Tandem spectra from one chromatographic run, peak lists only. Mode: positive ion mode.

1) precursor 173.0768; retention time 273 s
strong (>30%): 150.0117 173.0806
medium (5-30%): 109.1034 117.0150 143.9704 153.9558 155.9723 167.9526

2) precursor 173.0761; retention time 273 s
strong (>30%): 173.0750
medium (5-30%): 102.0914 117.9599 136.9509 169.9417
weak (<5%): 157.8457

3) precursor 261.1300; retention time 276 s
strong (>30%): 261.1277
medium (5-30%): 154.9275 254.9510 256.8837 259.1149

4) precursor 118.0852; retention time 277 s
strong (>30%): 118.0852
medium (5-30%): 76.9317 94.9416 113.0227

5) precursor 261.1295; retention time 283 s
strong (>30%): 261.1291
medium (5-30%): 237.8716 247.0993
weak (<5%): 105.0773 149.0146

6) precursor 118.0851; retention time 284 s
strong (>30%): 118.0848
medium (5-30%): 91.0562

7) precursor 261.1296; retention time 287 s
strong (>30%): 261.1287
medium (5-30%): 208.8821 234.9354 251.2234 256.8849 259.1181
weak (<5%): 136.0857 145.0658 224.8773

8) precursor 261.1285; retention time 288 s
strong (>30%): 261.1290
medium (5-30%): 92.9481 139.8873 200.8664 232.8935 233.9119 259.1065
weak (<5%): 222.0607

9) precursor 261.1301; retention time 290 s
strong (>30%): 261.1317
medium (5-30%): 93.0709 131.0853 137.0657 172.0717 192.8996 197.0684 245.1365 254.9018
weak (<5%): 216.1921 246.9021

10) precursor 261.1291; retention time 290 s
strong (>30%): 261.1272
medium (5-30%): 184.0950 214.9231 218.1937 226.8974 231.9020 246.8650 249.9070
weak (<5%): 231.9730

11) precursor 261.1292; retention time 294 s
strong (>30%): 261.1295
medium (5-30%): 182.8941 217.1311 231.8988 241.2710 254.8394 259.1167
weak (<5%): 239.1565

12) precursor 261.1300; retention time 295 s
strong (>30%): 261.1281
medium (5-30%): 124.8756 210.9380 228.8937 232.9195 259.1288

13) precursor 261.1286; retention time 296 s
strong (>30%): 261.1282
medium (5-30%): 93.0573 222.1377 259.1063
weak (<5%): 233.1539

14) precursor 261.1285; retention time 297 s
strong (>30%): 261.1300
medium (5-30%): 131.0856 158.9905 220.8998 232.9165 253.0480
weak (<5%): 145.0830 238.8740 259.1184

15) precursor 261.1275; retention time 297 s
strong (>30%): 261.1306
medium (5-30%): 165.1067 244.9169 259.1064 259.1475

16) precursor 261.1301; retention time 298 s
strong (>30%): 261.1276
medium (5-30%): 109.0318 212.0968 257.8987 259.1230

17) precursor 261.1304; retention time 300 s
strong (>30%): 261.1277
medium (5-30%): 147.1013 236.8746

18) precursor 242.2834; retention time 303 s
strong (>30%): 242.2817
medium (5-30%): 91.0513 181.9505 210.9184
weak (<5%): 88.8652

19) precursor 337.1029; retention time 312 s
strong (>30%): 337.1014
medium (5-30%): 109.0978 155.0031 169.1526 217.0089 270.7018 321.3253 326.9059
weak (<5%): 89.0546

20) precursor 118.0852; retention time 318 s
strong (>30%): 118.0836
medium (5-30%): 116.9709

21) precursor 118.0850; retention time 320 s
strong (>30%): 118.0847
medium (5-30%): 104.0133

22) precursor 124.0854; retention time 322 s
strong (>30%): 124.0859
medium (5-30%): 113.9548

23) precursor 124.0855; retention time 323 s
strong (>30%): 124.0892
medium (5-30%): 123.0889 124.0497

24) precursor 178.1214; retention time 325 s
strong (>30%): 178.1195
medium (5-30%): 119.0472 131.0425 132.9578 146.9664 148.0884 167.0499

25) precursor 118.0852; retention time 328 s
strong (>30%): 118.0857
medium (5-30%): 76.9353 88.0312 91.0580

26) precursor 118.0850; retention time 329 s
strong (>30%): 118.0845
medium (5-30%): 99.0413

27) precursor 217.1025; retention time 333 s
strong (>30%): 217.1028
medium (5-30%): 107.0444 175.0815 198.1819

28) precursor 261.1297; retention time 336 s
strong (>30%): 261.1259
medium (5-30%): 147.1181 149.1746 228.9252

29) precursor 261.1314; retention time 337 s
strong (>30%): 83.0451 159.0712 181.1632 236.8857 239.8813

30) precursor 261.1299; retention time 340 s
strong (>30%): 261.1292
medium (5-30%): 128.0610 155.0842 259.1200
weak (<5%): 99.9704 190.8698

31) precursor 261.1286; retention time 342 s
strong (>30%): 261.1276
medium (5-30%): 204.9125 226.8931 236.0485 244.1727 259.1171
weak (<5%): 174.9728 250.1523 258.9391

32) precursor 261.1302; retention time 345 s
strong (>30%): 261.1297
medium (5-30%): 213.0114 217.9458 226.1237 244.1158 251.9051
weak (<5%): 133.0600 136.1078 149.0211 175.0618 189.9208 199.1599 249.9093

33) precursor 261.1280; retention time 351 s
strong (>30%): 261.1292
medium (5-30%): 151.1301 184.8835 225.9829 259.1116

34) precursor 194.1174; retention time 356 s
strong (>30%): 194.1151
medium (5-30%): 89.0603 107.0468 118.9449 135.0414 135.0818 172.9732

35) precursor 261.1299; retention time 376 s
strong (>30%): 261.1263
medium (5-30%): 86.0962 173.0780 185.0534 259.1183
weak (<5%): 175.0818 187.7858 199.1705 227.9070

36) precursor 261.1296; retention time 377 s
strong (>30%): 261.1309
medium (5-30%): 139.1087 163.1414 254.8795 259.1194
weak (<5%): 185.2077 196.8076

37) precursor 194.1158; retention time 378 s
strong (>30%): 194.1153
medium (5-30%): 89.0566 135.0446

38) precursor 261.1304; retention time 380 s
strong (>30%): 261.1292
medium (5-30%): 119.0828 218.2159
weak (<5%): 152.0893 160.9060 163.1053 258.0363

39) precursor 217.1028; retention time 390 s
strong (>30%): 217.1052
medium (5-30%): 174.0975 174.1848

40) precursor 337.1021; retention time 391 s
strong (>30%): 337.1018
medium (5-30%): 81.0688 83.0539 162.8946 167.1379 191.0352 199.2029 209.9676 241.2337 252.2319 282.2807 291.8985 316.2173 327.9189 335.2309 335.2891
weak (<5%): 95.0795 243.0063

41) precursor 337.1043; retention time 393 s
strong (>30%): 337.1038
medium (5-30%): 82.0696 130.0316 139.1481 149.1312 171.1337 238.1016 254.1633 277.2531 321.3253 326.9074 335.1265 335.2213

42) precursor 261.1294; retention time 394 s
strong (>30%): 261.1277
medium (5-30%): 96.5163 244.1730
weak (<5%): 84.4950

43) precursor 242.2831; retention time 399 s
strong (>30%): 242.2819
medium (5-30%): 85.1013
weak (<5%): 162.0982 162.9076 226.1757

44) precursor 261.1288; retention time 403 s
strong (>30%): 261.1314
medium (5-30%): 106.0728 128.0457 151.0592 178.1018 248.8951 259.1106

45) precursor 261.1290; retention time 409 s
strong (>30%): 261.1301
medium (5-30%): 242.9542
weak (<5%): 113.9633

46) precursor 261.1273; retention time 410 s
strong (>30%): 261.1309
medium (5-30%): 193.0794 198.0862 259.1255
weak (<5%): 218.1115

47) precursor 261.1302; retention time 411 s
strong (>30%): 261.1292
medium (5-30%): 226.8937 247.1060 259.1122
weak (<5%): 193.1551

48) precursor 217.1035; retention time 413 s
strong (>30%): 217.1010
medium (5-30%): 80.9466 130.0614 152.1421 190.9907 214.0555
weak (<5%): 163.1486

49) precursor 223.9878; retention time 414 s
strong (>30%): 155.9748 200.9724
medium (5-30%): 120.9494 132.9584 141.0637 177.9624 199.9307 201.9669 214.9995 223.9874

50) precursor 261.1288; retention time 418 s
strong (>30%): 261.1292
medium (5-30%): 137.0830 259.1105
weak (<5%): 253.9821

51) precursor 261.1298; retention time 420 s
strong (>30%): 261.1309
medium (5-30%): 149.0125 198.1800 239.0811 259.1133 259.1485

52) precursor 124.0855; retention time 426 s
strong (>30%): 124.0841
medium (5-30%): 123.0873 123.1190

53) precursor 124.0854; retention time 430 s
strong (>30%): 124.0861
medium (5-30%): 123.0847 124.0521

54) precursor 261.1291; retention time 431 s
strong (>30%): 261.1311
medium (5-30%): 109.1023 152.0669 220.1393 254.2230

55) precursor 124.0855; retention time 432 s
strong (>30%): 124.0851
medium (5-30%): 94.1668 105.0347

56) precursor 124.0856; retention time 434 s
strong (>30%): 124.0874
medium (5-30%): 84.0408

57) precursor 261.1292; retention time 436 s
strong (>30%): 261.1287
medium (5-30%): 136.0855 150.0687 171.0648 201.1148 259.1080
weak (<5%): 82.9905 115.9267

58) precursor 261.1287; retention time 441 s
strong (>30%): 261.1290
medium (5-30%): 107.0455 192.1341
weak (<5%): 203.1278

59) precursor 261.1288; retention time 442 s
strong (>30%): 261.1278
medium (5-30%): 159.9810 219.2238 235.9618 256.1626 259.1845

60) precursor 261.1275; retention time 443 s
strong (>30%): 261.1279
medium (5-30%): 177.0910 182.8307 223.1283 259.1108

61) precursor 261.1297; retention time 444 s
strong (>30%): 261.1261
medium (5-30%): 109.0244 111.0747 188.1402 233.8944 259.1129
weak (<5%): 259.0616

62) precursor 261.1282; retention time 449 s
strong (>30%): 261.1281
medium (5-30%): 81.0723 85.0772 113.0370 165.1467 242.0617 259.1126
weak (<5%): 103.0896 133.9933 256.1009

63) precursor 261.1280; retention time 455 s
strong (>30%): 261.1308
medium (5-30%): 169.0958 203.8735 259.1155

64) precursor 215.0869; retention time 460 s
strong (>30%): 215.0873
medium (5-30%): 83.0831 99.0829 109.0978

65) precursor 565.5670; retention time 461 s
strong (>30%): 281.2917 282.2785 299.3046 310.3074 327.3316 565.5616
medium (5-30%): 265.2523 283.2786 296.2980 300.3025 309.3244 311.3093 328.3344
weak (<5%): 140.9346 530.5143 547.5136 547.5449

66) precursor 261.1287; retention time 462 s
strong (>30%): 261.1293
medium (5-30%): 105.0662 202.1187 259.1202
weak (<5%): 202.2060 224.0871

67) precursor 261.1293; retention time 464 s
strong (>30%): 261.1317
medium (5-30%): 121.0789 136.0852 138.1004 211.8918

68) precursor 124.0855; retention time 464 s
strong (>30%): 124.0855
medium (5-30%): 123.0903

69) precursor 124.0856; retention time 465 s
strong (>30%): 124.0870
medium (5-30%): 123.0936 123.9620 124.0567

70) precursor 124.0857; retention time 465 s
strong (>30%): 124.0852
medium (5-30%): 83.0597

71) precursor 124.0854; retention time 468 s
strong (>30%): 124.0860
medium (5-30%): 123.0896 123.9642
weak (<5%): 123.0696

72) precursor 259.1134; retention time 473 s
strong (>30%): 259.1095
medium (5-30%): 85.0979 115.0539 199.0705 216.1050 230.1911 257.0971
weak (<5%): 157.1215

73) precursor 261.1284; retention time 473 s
strong (>30%): 261.1310
medium (5-30%): 148.9570 259.1169 259.2004

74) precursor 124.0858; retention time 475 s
strong (>30%): 124.0850
medium (5-30%): 94.0447

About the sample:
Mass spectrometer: maXis
Sample: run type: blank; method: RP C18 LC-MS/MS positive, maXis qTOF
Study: AMG 500 antibiotics 09222016
